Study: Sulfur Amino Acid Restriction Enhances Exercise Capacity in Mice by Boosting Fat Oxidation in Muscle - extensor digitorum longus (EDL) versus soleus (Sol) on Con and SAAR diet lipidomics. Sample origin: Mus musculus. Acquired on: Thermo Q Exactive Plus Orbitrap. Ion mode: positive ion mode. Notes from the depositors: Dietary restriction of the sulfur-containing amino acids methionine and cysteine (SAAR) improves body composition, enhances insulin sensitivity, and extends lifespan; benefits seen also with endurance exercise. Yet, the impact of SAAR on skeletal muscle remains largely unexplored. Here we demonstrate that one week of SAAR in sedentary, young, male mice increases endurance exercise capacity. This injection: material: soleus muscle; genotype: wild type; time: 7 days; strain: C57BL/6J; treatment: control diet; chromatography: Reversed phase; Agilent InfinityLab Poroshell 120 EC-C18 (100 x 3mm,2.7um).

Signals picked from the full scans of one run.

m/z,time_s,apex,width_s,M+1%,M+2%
681.418,1096,7.9e5,11,61,-
913.747,1096,5.2e5,11,-,-
638.656,1096,2.5e5,11,-,-
741.598,1097,2.2e6,11,52,-
603.534,1097,1.7e6,18,43,-
765.679,1097,1.2e6,8,-,-
850.713,1097,3.1e5,6,-,-
251.163,1097,3.0e5,50,-,-
777.670,1099,8.6e5,10,47,-
439.377,1099,6.1e5,13,-,-
802.675,1099,5.2e5,17,-,-
760.585,1099,5.1e5,14,-,-
736.006,1099,4.1e5,6,-,-
265.252,1099,4.1e5,71,-,-
719.618,1099,4.1e5,8,-,-
539.482,1099,3.6e5,8,-,-
691.014,1099,2.9e5,21,-,-
832.702,1100,2.0e6,13,61,-
698.629,1100,1.1e6,14,46,-
627.462,1100,1.0e6,18,-,-
923.767,1100,9.3e5,20,83,-
901.786,1100,7.0e5,13,-,-
525.466,1100,6.9e5,8,-,-
846.724,1100,5.8e5,33,-,-
946.805,1100,5.7e5,18,-,-
464.373,1100,4.3e5,89,-,-
758.569,1100,4.2e5,10,-,-
622.649,1100,3.9e5,15,-,-
989.892,1100,2.9e5,11,-,-
950.836,1100,2.9e5,8,-,-
944.827,1101,2.7e6,39,-,-
746.676,1101,1.9e6,162,58,-
947.845,1101,1.6e6,60,-,-
872.739,1101,1.5e6,38,-,-
938.779,1101,1.4e6,65,61,-
783.671,1101,1.2e6,142,-,-
880.795,1101,1.1e6,11,58,-
463.377,1101,4.5e5,11,-,-
837.520,1101,4.1e5,13,-,-
777.717,1101,3.6e5,36,-,-
